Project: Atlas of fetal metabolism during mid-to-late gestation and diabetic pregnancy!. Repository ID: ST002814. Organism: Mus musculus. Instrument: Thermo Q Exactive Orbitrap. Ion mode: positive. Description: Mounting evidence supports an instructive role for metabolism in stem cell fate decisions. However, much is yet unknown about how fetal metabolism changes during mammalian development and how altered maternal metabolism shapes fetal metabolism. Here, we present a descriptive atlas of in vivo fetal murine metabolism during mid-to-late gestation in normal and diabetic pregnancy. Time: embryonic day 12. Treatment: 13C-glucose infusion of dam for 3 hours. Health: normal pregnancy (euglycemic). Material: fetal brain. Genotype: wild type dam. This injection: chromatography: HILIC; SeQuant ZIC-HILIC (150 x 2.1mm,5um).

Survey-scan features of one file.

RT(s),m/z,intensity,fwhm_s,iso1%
967,545.9966,8.0e3,230,-
967,169.0465,4.6e3,49,-
967,185.1531,3.6e3,31,-
971,373.9434,1.4e4,206,-
971,239.1480,5.7e3,243,-
971,289.9325,4.7e3,24,-
971,334.9596,4.3e3,90,-
971,147.1680,4.1e3,62,-
978,452.8790,1.1e4,226,-
978,230.1740,3.9e3,31,-
981,370.9804,1.6e4,240,-
981,352.9699,7.5e3,177,-
981,100.0244,4.3e3,63,-
981,141.1017,4.0e3,24,-
985,274.9928,3.0e4,213,-
985,269.0034,1.3e4,184,-
985,294.0239,9.8e3,198,-
985,223.9791,6.0e3,198,-
985,155.9896,5.9e3,166,-
985,347.9800,5.5e3,156,-
985,134.0444,4.9e3,131,-
988,197.0162,7.2e4,222,-
988,198.0003,3.8e4,226,-
988,277.9563,1.3e4,195,-
988,316.9897,5.2e3,149,-
988,203.9929,5.2e3,114,-
988,308.0897,4.8e3,31,-
988,271.2255,4.7e3,69,-
988,322.9085,3.8e3,31,-
992,251.9771,2.5e4,212,-
992,375.9356,2.4e4,264,-
992,212.0565,2.3e4,17,-
992,199.9792,8.0e3,187,-
992,257.9663,7.6e3,240,-
995,120.0234,1.4e4,215,-
995,233.9668,1.4e4,198,-
995,321.9115,5.5e3,170,-
995,275.9558,4.2e3,27,-
999,297.9588,3.6e4,243,-
999,346.9804,3.2e4,206,-
999,311.9435,8.8e3,181,-
999,258.1184,8.7e3,48,-
999,240.0471,8.2e3,288,-
999,156.0021,7.4e3,156,-
999,419.9134,6.7e3,138,-
999,352.9357,5.3e3,166,-
999,541.0410,5.3e3,72,-
999,113.0596,5.0e3,90,-
999,183.0973,4.8e3,97,-
999,379.8982,4.0e3,34,-
1002,173.0164,1.8e4,184,-
1002,275.9770,6.6e3,240,-
1002,240.9971,4.9e3,79,-
1002,213.1319,4.3e3,27,-
1002,220.1322,3.8e3,17,-
1005,445.0534,4.6e3,38,-
1009,282.9717,5.4e3,69,-
1009,471.8813,4.2e3,38,-
1012,212.0609,6.7e4,73,7
1012,273.9589,5.2e4,212,-
1012,250.9932,3.0e4,219,-
1012,216.0473,1.0e4,215,-
1012,403.9360,8.6e3,188,-
1012,118.0723,7.7e3,190,-
1012,190.1433,6.3e3,240,-
1012,144.1379,5.1e3,127,-
1012,104.0425,5.0e3,31,-
1012,332.0521,4.6e3,41,-
1012,156.1378,4.5e3,24,-
1012,286.2000,4.4e3,51,-
1012,155.0697,4.0e3,24,-
1016,378.8989,2.1e4,202,-
1016,174.0004,1.7e4,208,-
1016,300.9216,1.2e4,219,-
1016,144.0425,7.7e3,208,-
1016,337.9393,7.2e3,184,-
1016,244.9323,5.0e3,69,-
1016,207.1237,5.0e3,41,-
1016,174.1483,4.8e3,72,-
1016,84.0447,4.4e3,72,-
1016,172.1092,4.3e3,31,-
1019,212.1737,4.5e4,17,-
1019,351.9358,3.8e4,205,-
1019,212.1242,2.6e4,24,-
1019,223.9853,6.6e3,145,-
1019,123.0069,5.5e3,233,-
1019,202.9172,5.4e3,220,-
1019,100.0394,4.6e3,52,-
1019,143.0698,4.4e3,52,-
1023,161.0496,5.1e3,163,-
1023,214.1792,4.5e3,62,-
1023,249.1952,4.0e3,35,-
1023,251.9926,3.6e3,21,-
1026,162.0700,1.4e4,233,-
1026,212.0686,1.2e4,38,-
1026,247.9818,9.4e3,219,-
1026,188.9572,4.7e3,45,-
1026,128.0815,4.3e3,14,-
1026,161.0915,4.1e3,111,-
1026,221.0733,3.8e3,17,-
